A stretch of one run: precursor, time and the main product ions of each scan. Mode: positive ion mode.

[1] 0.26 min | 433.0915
masses: [80.9481,185.0421,203.0528,365.1060,366.1092]
heights: [8,6,13,100,16]

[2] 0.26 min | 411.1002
masses: [80.9481,112.8958,114.8932,119.0190,143.0190,147.0141,155.0191,161.0297,167.0193,169.0346,173.0295,185.0297,187.0453,197.0297,215.0399,227.0401,245.0508,246.0526,249.0449,257.0505,263.0612,264.0634,275.0615,305.0715,306.0742,365.0928,383.1044,411.0980]
heights: [6,15,10,5,14,4,8,9,5,8,8,16,7,8,5,7,100,22,5,6,34,8,8,25,6,5,5,6]

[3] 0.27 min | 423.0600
masses: [185.0423,203.0528,303.0088,365.1061,366.1095]
heights: [8,16,4,100,15]

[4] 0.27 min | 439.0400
masses: [80.9481,96.9220,203.0531,365.1062,366.1094,381.0800]
heights: [5,100,7,44,6,14]

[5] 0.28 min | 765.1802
masses: [203.0529,303.0089,365.1061,366.1098,423.0638]
heights: [6,7,100,12,12]

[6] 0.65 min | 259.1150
masses: [70.0655,71.0495,83.0493,86.0966,87.0443,95.0492,97.0649,99.0443,109.0649,111.0444,113.0598,118.0864,123.0807,135.0807,139.0757,140.0706,141.1024,151.0758,163.0756,167.0710,181.0859,189.0437,191.0594,196.0970,199.0966,214.1440,219.0546,259.1153]
heights: [5,6,8,5,5,12,7,14,9,8,8,10,6,5,6,6,8,6,7,9,7,6,13,8,7,7,11,100]

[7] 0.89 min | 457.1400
masses: [124.9421,125.0962,140.0683,161.0604,167.0704,183.1006,183.2308,199.0650,199.1384,203.0702,217.0750,221.0810,225.1087,245.0695,297.0403,297.1331,315.0455,381.1235]
heights: [4,4,100,6,7,8,5,29,4,6,38,24,5,36,31,5,5,10]

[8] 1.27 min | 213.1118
masses: [73.0287,79.0545,81.0701,93.0699,95.0492,105.0700,107.0856,109.0648,111.0804,121.1013,123.0804,125.0598,131.0855,133.1012,135.0804,141.0549,149.0962,151.0754,152.0789,153.0554,153.0911,167.0340,169.0860,177.0911,195.0653,195.1016,196.1060,213.1099]
heights: [5,6,6,7,7,5,25,12,6,8,10,6,11,6,11,7,22,29,5,5,31,13,52,23,6,51,6,100]

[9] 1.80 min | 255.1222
masses: [71.0495,95.0492,97.0649,99.0441,109.0649,111.0805,114.0664,121.0649,123.0806,125.0598,131.0856,135.0441,135.0804,139.0755,149.0963,153.0911,159.0805,163.0757,173.0962,177.0911,191.1068,195.1015,201.0911,219.1019,220.1042,237.1123,238.1130,255.1208]
heights: [14,20,15,41,53,31,17,20,15,30,14,53,18,14,26,18,31,14,26,68,63,23,15,98,18,100,18,65]

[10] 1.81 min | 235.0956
masses: [81.0701,86.0968,87.0442,93.0699,95.0492,99.0441,107.0855,109.0649,121.1012,123.0804,127.0757,135.0806,139.0756,145.0654,147.0806,150.1278,151.0392,153.0911,159.0805,171.1015,173.0595,175.0756,187.0758,189.0909,217.0873,217.1237,218.1176,235.0952]
heights: [6,6,11,8,7,9,9,8,9,12,7,10,7,7,9,14,17,18,9,7,9,13,15,8,9,7,8,100]

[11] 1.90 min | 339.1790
masses: [70.0655,71.0494,81.0699,83.0492,93.0701,95.0491,95.0855,97.0649,99.0441,107.0855,109.0649,111.0806,121.0651,123.0428,123.0805,125.0598,125.0964,127.0753,135.0805,149.0963,153.0909,161.0960,165.0912,184.0734,303.1571,321.1315,321.1693,339.1791]
heights: [8,5,5,5,5,10,5,6,12,5,8,6,5,5,8,5,6,5,7,5,5,5,6,7,5,7,6,100]

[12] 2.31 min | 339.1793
masses: [71.0494,81.0701,85.0648,93.0699,95.0492,95.0855,97.0648,99.0441,107.0856,109.0649,111.0805,119.0856,121.0646,123.0804,125.0597,125.0961,127.0755,133.1012,135.0804,137.0961,141.0910,149.0962,151.0756,153.0912,165.0912,303.1577,321.1688,339.1779]
heights: [7,7,6,9,9,10,8,18,10,15,9,6,6,11,7,14,7,6,10,8,6,7,8,14,9,7,7,100]

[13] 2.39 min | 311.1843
masses: [59.0496,71.0495,81.0701,93.0699,95.0855,99.0441,99.0805,105.0699,107.0856,109.0648,109.1012,111.0804,119.0856,121.1012,123.0805,125.0598,125.0961,127.0754,127.1117,133.1013,137.0962,153.0912,163.1119,171.1168,209.1174,225.1122,293.1744,311.1829]
heights: [26,44,32,39,42,44,29,28,63,37,39,26,42,40,40,80,54,30,30,29,28,30,38,26,100,26,42,65]

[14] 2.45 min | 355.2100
masses: [71.0494,81.0701,85.0649,93.0699,95.0491,95.0856,97.0648,99.0441,107.0855,109.0648,111.0804,119.0856,123.0805,125.0598,125.0961,127.0753,133.1011,135.0805,137.0961,147.1170,149.0962,153.0912,165.0911,167.1066,195.1015,303.1577,321.1687,355.2062]
heights: [49,57,39,60,55,64,48,100,83,75,53,44,66,58,77,62,43,62,48,42,59,75,49,63,46,67,90,51]

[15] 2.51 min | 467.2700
masses: [81.0701,85.0649,93.0699,95.0492,95.0856,97.0647,99.0441,107.0855,109.0650,111.0805,119.0856,121.1012,123.0804,125.0962,127.0756,135.0806,149.0962,151.0752,153.0912,165.0909,251.0885,251.1256,259.0851,265.1415,277.0963,351.1779,449.2574,467.2656]
heights: [11,5,8,8,9,5,12,9,10,5,5,6,10,14,6,6,7,9,7,8,6,10,10,6,5,13,7,100]

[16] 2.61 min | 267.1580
masses: [81.0700,83.0493,85.0649,93.0699,95.0856,99.0441,101.0598,105.0699,107.0856,109.0649,111.0805,119.0856,121.0648,121.1013,123.0805,145.1014,149.0963,163.1119,166.0861,167.1068,171.1170,189.1275,191.1068,207.1382,209.1174,231.1382,249.1484,267.1569]
heights: [20,17,17,21,19,30,17,16,25,21,15,22,14,26,22,16,21,16,27,21,15,23,18,15,22,25,32,100]

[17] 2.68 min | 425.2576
masses: [71.0495,81.0701,83.0494,85.0650,93.0699,95.0492,95.0857,97.0649,99.0442,107.0856,109.0649,109.1013,111.0805,119.0856,121.1014,123.0805,125.0598,125.0962,127.0755,135.0806,149.0964,151.0757,153.0913,163.1119,165.0912,167.1069,183.1019,425.2581]
heights: [29,25,29,34,33,38,37,29,57,42,45,24,34,25,28,45,22,51,30,34,35,26,41,23,25,24,23,100]

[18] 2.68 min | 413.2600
masses: [71.0495,81.0701,93.0700,95.0492,95.0856,97.0649,99.0441,107.0856,109.0648,109.1013,121.1012,123.0805,125.0598,125.0962,127.0754,127.1118,133.1013,135.0805,137.0962,143.1068,149.0962,151.0755,153.0911,155.1067,165.0912,195.1016,209.1173,211.1327]
heights: [50,47,61,68,55,43,100,72,63,46,44,66,50,97,59,72,49,47,48,45,58,48,93,59,45,51,71,82]

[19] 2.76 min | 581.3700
masses: [71.0494,81.0701,83.0494,85.0649,93.0699,95.0492,95.0857,97.0648,99.0442,107.0857,109.0647,121.0651,121.1010,123.0804,125.0598,125.0961,133.1008,135.0806,139.0759,149.0964,151.0758,153.0909,161.0962,184.0734,227.1273,267.1567,465.2895,581.3690]
heights: [6,5,5,5,5,8,7,6,7,9,8,4,5,6,5,13,5,5,4,6,4,5,4,5,6,4,7,100]

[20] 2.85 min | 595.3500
masses: [59.0496,71.0494,81.0700,93.0699,95.0492,95.0856,97.0647,99.0442,107.0857,109.0648,111.0805,121.1016,123.0803,125.0962,127.0754,135.0806,149.0963,151.0749,153.0913,165.0904,167.0705,227.1279,267.1578,379.2096,453.2455,479.2623,537.3035,595.3470]
heights: [12,9,12,11,14,11,10,13,16,13,10,9,13,25,11,13,12,11,9,11,20,13,10,20,12,19,12,100]

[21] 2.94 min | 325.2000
masses: [71.0495,71.0858,81.0700,83.0493,85.0649,93.0699,95.0492,95.0855,97.0648,99.0441,99.0805,107.0856,109.0649,109.1013,119.0856,121.1012,123.0804,125.0962,133.1012,135.0805,137.0961,151.1119,153.0911,155.1067,163.1119,289.1795,307.1899,325.1992]
heights: [56,53,65,48,48,74,50,90,66,100,78,67,64,70,54,49,89,57,69,47,58,57,61,64,45,70,61,75]

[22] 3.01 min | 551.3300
masses: [59.0496,71.0494,81.0701,83.0493,85.0649,93.0701,95.0491,95.0856,97.0649,97.1013,99.0441,104.1071,107.0856,109.0649,109.1013,111.0805,121.1013,123.0806,125.0962,133.1012,135.0806,149.0962,165.0902,184.0734,213.1115,227.1276,335.1841,435.2358]
heights: [43,37,57,41,36,40,50,54,46,44,54,49,69,63,45,47,40,64,100,40,38,39,46,76,46,67,53,39]

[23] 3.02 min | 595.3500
masses: [59.0497,81.0701,83.0493,83.0856,93.0700,95.0492,95.0856,97.0649,99.0440,107.0855,109.0649,111.0806,123.0805,125.0962,135.0804,141.0913,143.1070,149.0963,153.0911,157.1015,165.0903,193.1210,213.1116,227.1278,379.2093,453.2464,479.2615,595.3464]
heights: [17,21,16,21,20,19,22,17,21,26,20,18,21,47,16,19,17,16,16,16,17,20,19,29,47,20,31,100]

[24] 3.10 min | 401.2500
masses: [55.0547,67.0546,69.0702,71.0494,81.0700,83.0493,83.0857,93.0700,95.0491,95.0855,97.0648,97.1012,99.0441,99.0804,107.0855,109.0648,109.1012,111.0805,119.0855,121.1012,123.0804,125.0961,127.1117,133.1011,137.0960,139.1118,155.1068,203.1272]
heights: [41,33,38,43,69,36,42,64,40,63,47,75,69,36,73,37,56,49,36,63,52,100,41,33,34,56,36,36]

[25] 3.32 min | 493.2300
masses: [59.0496,71.0495,81.0700,83.0493,85.0649,93.0700,95.0492,95.0856,97.0650,99.0441,99.0805,107.0856,109.0649,109.1013,119.0859,121.1013,123.0805,125.0962,127.0753,127.1118,133.1013,135.0806,137.0963,149.0963,163.1121,165.0911,183.1020,493.2363]
heights: [11,10,13,11,10,12,10,14,9,18,9,18,14,14,9,10,14,21,9,11,10,9,9,12,10,13,9,100]

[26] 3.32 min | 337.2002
masses: [57.0704,71.0859,81.0701,85.0649,93.0700,95.0856,99.0441,99.0805,107.0856,109.0649,109.1013,111.0807,119.0857,121.1013,123.0804,125.0962,127.1118,133.1012,135.0806,149.0963,151.1119,153.0910,167.1068,209.0784,209.1167,223.0947,319.1898,337.1978]
heights: [9,10,15,20,13,13,10,11,21,12,10,8,9,11,10,16,9,10,8,10,8,8,9,16,10,8,10,100]

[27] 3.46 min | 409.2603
masses: [69.0702,71.0495,81.0701,83.0857,85.0649,89.0598,93.0700,95.0492,95.0856,97.1013,99.0441,99.0805,107.0856,109.0649,109.1013,111.1169,119.0858,121.0650,123.0804,125.0962,127.1118,133.1012,135.0806,149.0964,155.1069,195.1227,375.3103,409.2601]
heights: [35,23,25,24,26,47,29,21,33,25,41,22,32,27,29,27,21,22,32,37,30,21,20,22,21,40,20,100]

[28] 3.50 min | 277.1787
masses: [57.0704,67.0546,69.0703,71.0495,71.0859,79.0546,81.0701,85.0649,93.0700,95.0493,95.0856,99.0805,105.0700,107.0856,109.1013,119.0856,121.1013,125.0961,127.1119,133.1012,135.1169,137.0964,149.0964,151.1120,153.0913,173.0963,241.1789,277.1772]
heights: [13,14,11,11,11,11,22,12,24,13,17,12,13,23,15,12,19,17,13,15,12,10,12,10,21,19,22,100]

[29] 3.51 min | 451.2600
masses: [67.0546,71.0495,81.0701,83.0493,83.0857,85.0650,93.0700,95.0493,95.0857,97.0649,99.0442,99.0805,105.0700,107.0856,109.0650,109.1013,111.0805,119.0857,123.0806,125.0962,127.1118,133.1013,135.0806,137.0962,153.0913,229.1425,335.1826,451.2639]
heights: [17,15,26,18,15,17,24,17,32,17,32,17,15,30,24,41,15,19,24,39,16,18,22,17,16,20,16,100]

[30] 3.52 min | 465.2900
masses: [71.0495,81.0700,85.0649,93.0700,95.0492,95.0856,99.0441,99.0804,107.0856,109.0649,109.1013,111.0804,119.0856,121.1011,123.0418,123.0805,125.0962,127.1118,133.1013,135.0804,137.0962,147.1169,149.0961,151.1119,155.1069,165.0909,349.1989,465.2901]
heights: [37,29,25,45,28,43,57,25,49,35,37,24,30,31,25,40,47,30,27,29,25,43,29,24,24,24,39,100]

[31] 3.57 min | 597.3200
masses: [81.0700,83.0492,85.0649,93.0699,95.0493,95.0855,99.0441,107.0855,109.0649,109.1013,119.0855,121.1012,123.0805,125.0962,127.0755,127.1118,133.1013,135.0805,143.1068,145.1013,149.0961,153.0912,155.1068,163.1118,165.0909,167.1069,183.1017,209.1169]
heights: [49,38,44,55,50,63,72,86,66,51,38,45,65,100,47,45,48,46,46,36,51,50,37,36,36,44,42,38]

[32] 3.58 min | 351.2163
masses: [71.0859,81.0701,83.0493,85.0649,93.0699,95.0856,99.0441,99.0805,107.0856,109.0650,109.1012,111.0805,113.0962,121.1013,123.0806,125.0962,133.1012,135.0805,137.0962,141.0913,149.0602,149.0961,151.1118,163.1120,165.0911,291.1928,333.2053,351.2147]
heights: [9,7,5,7,8,10,10,12,10,6,6,5,5,7,7,12,6,6,6,5,7,5,6,6,5,12,6,100]

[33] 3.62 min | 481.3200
masses: [71.0495,81.0701,85.0650,93.0700,95.0493,95.0856,97.0649,99.0442,107.0856,109.0649,109.1013,119.0857,121.1013,123.0806,125.0962,127.1118,133.1013,135.0805,145.1015,147.1169,149.0962,153.0911,155.1069,163.1118,165.0912,165.1275,167.1068,183.1378]
heights: [43,56,39,67,42,81,43,70,97,60,60,44,65,59,90,67,51,51,41,42,62,100,50,42,43,43,46,47]

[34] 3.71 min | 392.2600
masses: [57.0704,69.0702,71.0859,81.0701,83.0493,83.0857,85.0650,93.0699,95.0856,99.0441,99.0804,107.0856,109.0648,109.1012,111.0805,121.1012,123.0417,123.0805,125.0961,127.1117,135.0806,149.0235,149.0963,163.1118,201.1485,205.1219,213.1115,357.2313]
heights: [56,42,47,43,44,55,46,77,74,60,54,74,45,55,62,55,41,63,71,69,44,100,48,42,45,44,43,64]

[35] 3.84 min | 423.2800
masses: [71.0495,71.0859,81.0701,83.0494,85.0649,93.0700,95.0492,95.0856,99.0441,99.0806,107.0856,109.0650,109.1013,111.0806,119.0857,121.1013,123.0805,125.0961,127.0754,127.1121,133.1013,135.0805,147.1168,149.0960,151.1118,153.0912,155.1067,423.2798]
heights: [32,31,45,27,28,49,27,50,32,45,61,50,43,34,28,37,45,43,36,41,41,33,28,29,28,30,28,100]

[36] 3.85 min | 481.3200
masses: [81.0700,85.0649,93.0699,95.0492,95.0856,99.0441,99.0805,107.0856,109.0648,109.1014,119.0855,121.1013,123.0806,125.0962,127.1117,133.1014,135.0805,147.1170,149.0963,153.0911,155.1068,163.1119,165.0911,167.1069,183.1016,209.1173,293.1743,481.3138]
heights: [70,57,75,55,82,65,51,96,62,53,52,60,74,100,68,56,51,56,69,69,48,54,47,59,66,94,60,93]

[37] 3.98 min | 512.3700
masses: [71.0495,81.0701,93.0700,95.0492,95.0856,97.0649,99.0441,99.0805,107.0856,109.0650,109.1013,111.0806,119.0857,121.1012,123.0806,125.0962,127.1118,133.1012,137.0963,149.0962,151.1120,153.0913,155.1067,163.1120,165.1273,205.1226,223.1330,459.3138]
heights: [58,60,72,41,78,40,100,42,91,61,70,43,46,51,64,99,84,53,44,44,49,45,56,65,45,67,85,40]

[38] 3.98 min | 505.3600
masses: [59.0496,71.0495,81.0700,83.0857,85.0649,93.0700,95.0492,95.0856,97.0649,97.1013,99.0806,107.0855,109.1013,111.0805,121.1012,123.0807,125.0962,127.1119,133.1013,143.1068,147.1170,149.0963,153.0910,155.1067,163.1118,189.1120,227.1276,471.2955]
heights: [49,52,52,44,53,74,68,62,41,46,49,80,67,53,44,40,100,66,47,49,41,64,43,44,47,46,70,45]

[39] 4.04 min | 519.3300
masses: [59.0496,71.0495,81.0700,83.0493,93.0700,95.0492,95.0855,97.0650,99.0804,104.1070,107.0855,109.0651,109.1014,111.0804,119.0858,121.1013,123.0806,125.0962,127.0755,127.1120,133.1015,135.0804,137.0965,143.1067,149.0962,151.1119,153.0909,163.1120]
heights: [55,52,69,48,93,46,78,45,54,46,81,62,59,59,43,57,68,100,42,66,43,40,43,47,55,39,46,40]

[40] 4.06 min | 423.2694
masses: [71.0494,71.0859,81.0700,83.0494,85.0649,93.0699,95.0856,99.0441,99.0806,107.0857,109.0650,109.1014,111.0805,119.0857,121.1013,123.0805,125.0963,127.0753,127.1120,135.0804,137.0960,147.1169,149.0965,151.1121,153.0910,155.1068,163.1120,423.2738]
heights: [21,23,24,21,21,38,43,23,26,34,30,35,29,28,28,29,38,21,38,21,26,26,25,26,22,29,22,100]

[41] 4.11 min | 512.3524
masses: [71.0495,71.0859,81.0701,85.0650,89.0598,93.0700,95.0492,95.0856,99.0441,99.0806,107.0856,109.0649,109.1013,111.0806,121.1012,123.0805,125.0962,127.1118,133.0862,133.1013,135.0806,147.1169,149.0963,151.1121,155.1069,163.1119,165.0914,165.1276]
heights: [53,49,48,41,67,96,39,67,90,44,91,47,65,39,56,66,100,86,40,44,42,42,46,58,62,49,42,47]

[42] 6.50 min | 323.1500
masses: [87.0447,172.0967,216.9906,219.2481,223.0606,251.1263,255.0595,257.9587,323.1465]
heights: [8,4,2,2,2,9,8,2,100]

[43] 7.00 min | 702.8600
masses: [90.9768,158.9644,226.9520,362.9265]
heights: [55,55,100,14]

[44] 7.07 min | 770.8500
masses: [90.9768,118.8474,158.9644,187.2029,226.9518,227.9529,297.3334,362.9266,430.9120]
heights: [45,5,54,4,100,4,4,16,4]

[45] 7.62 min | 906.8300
masses: [90.9768,158.9642,226.9520,227.9554,362.9268,430.9135,576.9862,617.8399]
heights: [32,37,100,6,20,18,5,6]

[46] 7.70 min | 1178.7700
masses: [90.9767,158.9643,226.9518,362.9272,430.9143]
heights: [33,43,100,12,9]

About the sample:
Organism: Homo sapiens
Instrument: Q Exactive
Time: day 3
Extract: ethanol-water (9:1)
Method: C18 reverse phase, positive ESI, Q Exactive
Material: oral cavity swab
